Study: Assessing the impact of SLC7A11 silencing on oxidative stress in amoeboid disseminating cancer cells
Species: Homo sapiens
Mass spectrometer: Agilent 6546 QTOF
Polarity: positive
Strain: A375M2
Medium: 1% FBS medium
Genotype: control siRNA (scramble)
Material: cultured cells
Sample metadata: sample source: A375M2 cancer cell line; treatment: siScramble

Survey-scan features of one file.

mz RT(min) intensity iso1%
570.378 0.17 2.1e4 -
601.462 0.17 1.7e4 31
485.357 0.17 8.8e3 -
515.410 0.18 2.8e4 -
217.103 0.18 1.1e4 -
613.339 0.18 9.0e3 -
299.159 0.18 8.1e3 -
350.210 0.18 6.0e3 -
134.099 0.20 2.0e4 -
350.891 0.20 1.7e4 -
560.469 0.20 1.6e4 -
220.933 0.20 1.4e4 -
116.088 0.20 1.2e4 -
418.878 0.20 1.0e4 -
334.913 0.20 1.0e4 -
104.107 0.20 9.9e3 -
282.903 0.22 2.4e4 -
266.925 0.22 9.9e3 -
480.847 0.22 7.8e3 -
396.883 0.22 6.7e3 -
162.973 0.23 2.2e4 -
474.831 0.23 1.7e4 -
328.896 0.23 1.6e4 -
458.854 0.23 1.6e4 -
170.927 0.23 1.2e4 -
215.920 0.23 1.1e4 -
218.909 0.23 1.1e4 -
355.366 0.23 7.5e3 -
182.961 0.23 7.3e3 -
125.986 0.23 7.1e3 -
232.889 0.23 6.7e3 -
300.336 0.23 6.1e3 -
111.009 0.23 6.0e3 -
128.019 0.25 2.1e4 -
126.967 0.25 8.1e3 -
274.272 0.25 5.8e3 -
112.006 0.25 5.4e3 -
136.931 0.27 2.9e4 -
186.006 0.27 2.0e4 -
140.001 0.27 1.9e4 -
311.311 0.27 1.2e4 -
210.888 0.27 5.5e3 -
113.946 0.27 5.3e3 -
100.956 0.28 6.7e3 -
160.180 0.32 2.5e4 11
168.912 0.32 8.6e3 -
174.877 0.33 1.4e4 -
320.851 0.33 7.0e3 -
143.153 0.35 1.1e4 -
120.936 0.37 2.1e4 -
302.890 0.37 6.8e3 -
126.936 0.38 2.5e4 -
117.930 0.38 2.4e4 -
304.884 0.38 6.8e3 -
282.892 0.40 1.2e4 25
252.864 0.40 1.1e4 -
304.887 0.40 7.4e3 -
225.902 0.40 5.8e3 -
450.808 0.42 9.8e3 -
255.943 0.42 9.6e3 -
233.890 0.42 8.3e3 -
109.942 0.42 7.1e3 -
218.888 0.43 7.5e3 -
224.885 0.43 7.4e3 -
118.946 0.45 1.1e4 -
626.769 0.45 1.1e4 -
410.816 0.45 9.3e3 -
288.840 0.45 8.5e3 -
206.929 0.45 7.1e3 -
642.736 0.45 6.6e3 -
196.916 0.47 1.8e4 -
434.842 0.47 1.4e4 -
118.927 0.47 1.0e4 -
648.751 0.47 6.1e3 -
242.916 0.47 5.4e3 -
632.788 0.48 7.4e3 -
456.824 0.48 6.2e3 -
824.714 0.48 5.5e3 -
394.850 0.50 8.2e3 -
314.877 0.50 5.7e3 -
604.790 0.52 1.7e4 -
610.805 0.52 1.1e4 -
802.732 0.52 8.9e3 -
612.782 0.52 6.0e3 -
207.923 0.53 6.9e3 -
420.855 0.53 6.0e3 -
466.327 0.55 9.7e3 39
198.917 0.55 8.1e3 -
560.468 0.55 6.3e3 -
126.054 0.57 2.1e4 -
398.873 0.57 1.9e4 -
590.802 0.57 1.8e4 -
414.840 0.57 1.4e4 -
396.828 0.57 6.2e3 -
788.742 0.57 5.5e3 -
531.405 0.58 1.5e4 35
766.785 0.58 6.7e3 -
962.727 0.58 6.4e3 -
726.851 0.58 5.4e3 -
295.905 0.60 6.6e3 -
1140.670 0.60 5.5e3 -
574.835 0.62 1.4e4 -
926.759 0.62 9.2e3 -
103.955 0.62 7.2e3 -
490.840 0.62 5.6e3 -
766.765 0.63 1.4e4 -
1118.691 0.63 1.0e4 -
358.881 0.65 1.1e4 -
394.872 0.65 8.7e3 -
340.870 0.65 5.8e3 -
726.838 0.67 1.8e4 -
750.797 0.67 1.1e4 -
391.884 0.67 7.8e3 -
1294.655 0.67 6.4e3 25
160.964 0.67 5.9e3 -
568.845 0.67 5.6e3 -
405.845 0.68 1.9e4 -
904.780 0.68 1.5e4 -
757.770 0.68 7.8e3 -
159.963 0.68 6.9e3 -
1278.686 0.68 6.1e3 -
728.818 0.70 2.1e4 -
902.801 0.70 1.4e4 14
356.892 0.70 9.2e3 -
1468.634 0.70 6.4e3 -
742.807 0.72 2.9e4 10
1080.743 0.72 1.5e4 15
118.086 0.72 8.1e3 -
1078.789 0.72 6.2e3 -
1294.641 0.72 6.2e3 -
581.808 0.73 1.9e4 12
942.751 0.73 6.6e3 -
1109.692 0.73 5.7e3 -
880.822 0.73 5.7e3 -
748.820 0.75 1.3e4 -
1078.765 0.75 1.1e4 17
177.974 0.75 7.1e3 -
1276.724 0.75 6.4e3 -
567.847 0.75 5.7e3 -
918.769 0.77 1.5e4 -
1094.732 0.77 1.5e4 11
528.896 0.77 1.3e4 -
1102.721 0.77 9.3e3 -
178.975 0.77 7.2e3 -
603.788 0.77 7.0e3 -
795.717 0.77 5.9e3 -
110.939 0.77 5.6e3 -
619.754 0.78 7.1e3 -
551.868 0.78 5.6e3 -
1116.710 0.80 1.4e4 18
942.728 0.80 1.3e4 -
1276.708 0.80 7.0e3 33
1254.726 0.80 6.2e3 -
704.859 0.82 7.1e3 -
924.783 0.83 1.1e4 -
1292.673 0.83 1.1e4 21
1100.744 0.83 9.8e3 -
1270.694 0.83 6.4e3 -
1254.731 0.87 5.9e3 -
414.851 0.87 5.4e3 -
372.870 0.88 2.8e4 -
1132.677 0.88 7.6e3 -
1109.699 0.90 5.7e3 -
940.748 0.92 1.6e4 -
198.962 0.92 1.4e4 -
956.716 0.92 1.1e4 13
764.786 0.93 2.1e4 -
252.143 0.93 7.7e3 -
779.749 0.93 6.2e3 -
114.091 0.93 5.5e3 -
1314.653 0.97 6.1e3 -
1138.691 0.98 9.3e3 -
392.884 0.98 7.3e3 -
926.762 1.03 6.0e3 -
572.858 1.07 1.9e4 -
1154.659 1.07 5.4e3 -
214.927 1.10 1.5e4 -
904.787 1.10 6.1e3 -
396.895 1.13 2.2e4 -
770.802 1.13 8.0e3 -
419.086 1.15 1.2e4 -
391.884 1.15 7.1e3 -
984.710 1.15 5.8e3 -
964.707 1.15 5.4e3 -
588.824 1.17 2.8e4 -
136.061 1.18 7.6e3 -
946.763 1.20 6.6e3 -
780.753 1.23 1.2e4 -
594.840 1.23 8.5e3 -
978.694 1.25 6.4e3 -
508.001 1.27 6.2e3 -
962.729 1.30 9.2e3 -
1132.679 1.30 5.4e3 -
176.979 1.37 1.4e4 -
616.821 1.37 5.5e3 -
808.748 1.40 7.3e3 -
786.767 1.45 9.9e3 -
802.732 1.45 8.5e3 -
427.827 1.45 7.7e3 -
196.916 1.53 1.7e4 -
420.855 1.53 6.3e3 -
610.806 1.55 1.5e4 -
748.825 1.55 5.4e3 -
214.927 1.62 2.0e4 -
550.882 1.65 6.1e3 -
201.101 1.70 1.0e4 -
824.715 1.72 5.9e3 -
632.787 1.73 8.3e3 -
418.877 1.82 1.1e4 -
197.923 1.85 7.1e3 28
396.897 1.93 1.0e4 -
202.924 2.02 1.7e4 -
200.929 2.02 1.5e4 -
612.781 2.02 5.4e3 -
406.853 2.05 1.2e4 -
440.860 2.07 6.4e3 -
321.872 2.07 5.8e3 -
414.848 2.08 6.3e3 -
109.943 2.12 1.6e4 -
212.879 2.12 1.1e4 -
228.923 2.12 6.2e3 -
444.799 2.13 8.5e3 -
648.753 2.13 7.2e3 -
278.906 2.15 1.1e4 16
396.885 2.15 8.9e3 -
198.962 2.15 6.0e3 -
242.916 2.17 9.3e3 -
642.734 2.18 5.9e3 -
380.867 2.22 6.0e3 -
802.738 2.22 5.7e3 -
218.889 2.28 1.2e4 -
233.890 2.28 7.3e3 -
304.886 2.30 7.3e3 -
200.900 2.33 7.4e3 -
314.878 2.33 6.7e3 -
434.844 2.35 2.0e4 -
218.910 2.35 8.1e3 -
214.927 2.38 2.3e4 -
396.886 2.38 9.6e3 -
185.892 2.38 5.9e3 -
642.738 2.40 6.7e3 -
174.877 2.40 5.9e3 -
302.891 2.42 1.2e4 -
396.898 2.42 6.7e3 -
126.936 2.45 9.8e3 -
252.865 2.45 6.4e3 -
450.810 2.47 1.1e4 -
246.934 2.48 2.0e4 -
226.897 2.48 6.6e3 -
353.341 2.48 5.5e3 -
959.962 2.50 1.0e4 -
258.881 2.50 9.3e3 -
224.886 2.50 7.6e3 -
236.909 2.52 7.5e3 -
117.931 2.53 1.5e4 -
626.771 2.53 1.0e4 -
271.916 2.53 6.6e3 -
230.890 2.55 1.5e4 -
456.826 2.55 1.0e4 -
410.817 2.55 9.1e3 -
654.769 2.57 6.3e3 -
418.880 2.60 6.9e3 -
298.869 2.62 1.8e4 -
264.898 2.62 5.7e3 -
218.186 2.67 6.3e3 -
203.232 2.68 8.5e3 -
282.892 2.72 1.8e4 23
396.886 2.72 1.0e4 -
118.947 2.72 1.0e4 -
550.867 2.72 8.1e3 -
418.858 2.72 7.9e3 -
208.909 2.72 5.4e3 -
217.913 2.73 7.4e3 -
376.903 2.73 6.8e3 -
572.836 2.73 6.7e3 -
397.873 2.75 1.0e4 -
297.906 2.75 6.2e3 -
240.968 2.77 1.3e4 -
464.847 2.77 1.1e4 42
378.863 2.77 6.8e3 39
244.413 2.77 5.8e3 -
594.806 2.77 5.7e3 50
122.466 2.77 5.4e3 -
130.949 2.78 1.1e4 -
146.173 2.78 1.0e4 -
216.950 2.78 8.5e3 -
104.940 2.78 7.2e3 -
131.472 2.78 7.1e3 -
124.962 2.78 6.8e3 -
344.097 2.78 5.8e3 -
111.957 2.80 1.8e4 -
210.425 2.80 9.6e3 -
308.891 2.80 9.6e3 -
418.851 2.80 8.0e3 -
200.929 2.80 7.8e3 -
143.969 2.80 6.9e3 -
334.901 2.80 6.7e3 -
396.873 2.82 2.7e4 -
210.923 2.82 1.0e4 39
221.956 2.82 9.7e3 -
189.935 2.82 9.5e3 -
266.926 2.83 1.6e4 25
111.459 2.83 1.5e4 -
120.953 2.83 1.3e4 -
334.889 2.83 1.1e4 -
288.897 2.83 1.0e4 33
162.919 2.83 8.4e3 -
309.890 2.83 8.2e3 37
244.945 2.83 8.2e3 -
115.956 2.83 6.5e3 -
532.822 2.83 6.1e3 49
308.942 2.83 6.0e3 -
100.963 2.85 2.1e4 -
209.925 2.85 2.0e4 -
307.941 2.85 1.6e4 -
286.914 2.85 1.4e4 -
241.964 2.85 1.2e4 -
101.953 2.85 1.1e4 -
220.922 2.85 1.1e4 25
336.888 2.85 6.1e3 -
145.446 2.85 5.8e3 -
142.922 2.85 5.4e3 -
220.909 2.87 1.6e4 -
144.946 2.87 1.6e4 -
201.919 2.87 9.7e3 -
119.964 2.87 9.3e3 -
448.868 2.87 7.8e3 -
244.911 2.87 7.7e3 -
145.945 2.87 7.5e3 -
201.420 2.87 7.2e3 -
243.912 2.87 7.2e3 -
309.939 2.87 7.1e3 -
335.889 2.87 6.6e3 -
238.919 2.87 6.3e3 -
140.970 2.87 5.9e3 -
309.392 2.87 5.4e3 -
138.972 2.88 1.7e4 -
200.919 2.88 1.2e4 -
184.966 2.88 9.5e3 -
102.951 2.88 6.6e3 -
222.942 2.88 6.3e3 -
221.910 2.88 5.6e3 -
218.930 2.90 1.1e4 -
240.900 2.90 6.8e3 -
222.888 2.90 6.6e3 -
362.983 2.92 2.2e4 -
288.909 2.92 8.2e3 -
959.967 2.92 6.7e3 -
959.958 2.92 5.4e3 -
310.890 2.93 9.7e3 -
144.102 2.93 7.8e3 -
126.127 2.93 6.9e3 -
272.943 2.95 2.1e4 18
400.861 2.95 7.6e3 -
232.907 2.95 7.3e3 -
204.956 2.95 6.9e3 -
654.873 2.95 6.3e3 -
722.858 2.95 6.1e3 -
263.146 2.95 5.5e3 -
264.898 2.97 2.5e4 -
748.854 2.97 9.2e3 -
468.846 2.97 9.1e3 -
536.836 2.97 8.4e3 -
672.811 2.97 8.3e3 -
740.798 2.97 8.2e3 -
408.918 2.97 8.2e3 -
340.931 2.97 8.2e3 -
680.867 2.97 7.8e3 -
816.841 2.97 7.6e3 -
612.879 2.97 7.5e3 -
876.770 2.97 7.3e3 -
288.919 2.97 6.9e3 -
808.785 2.97 6.8e3 -
544.892 2.97 6.4e3 -
476.905 2.97 6.3e3 -
884.831 2.97 6.2e3 -
604.823 2.97 6.1e3 -
944.763 2.97 5.6e3 -
300.893 2.97 5.5e3 -
490.841 2.98 2.9e4 -
498.900 2.98 2.8e4 -
702.861 2.98 2.8e4 11
158.963 2.98 2.6e4 -
838.835 2.98 2.5e4 -
566.887 2.98 2.4e4 -
422.855 2.98 2.3e4 -
634.874 2.98 2.2e4 -
558.828 2.98 1.8e4 -
906.823 2.98 1.7e4 -
762.789 2.98 1.6e4 -
694.802 2.98 1.5e4 -
830.778 2.98 1.5e4 -
626.816 2.98 1.5e4 -
974.810 2.98 1.2e4 -
898.763 2.98 1.0e4 -
332.883 2.98 9.4e3 -
446.885 2.98 9.0e3 -
1042.795 2.98 7.8e3 -
854.806 2.98 7.8e3 -
786.820 2.98 7.5e3 -
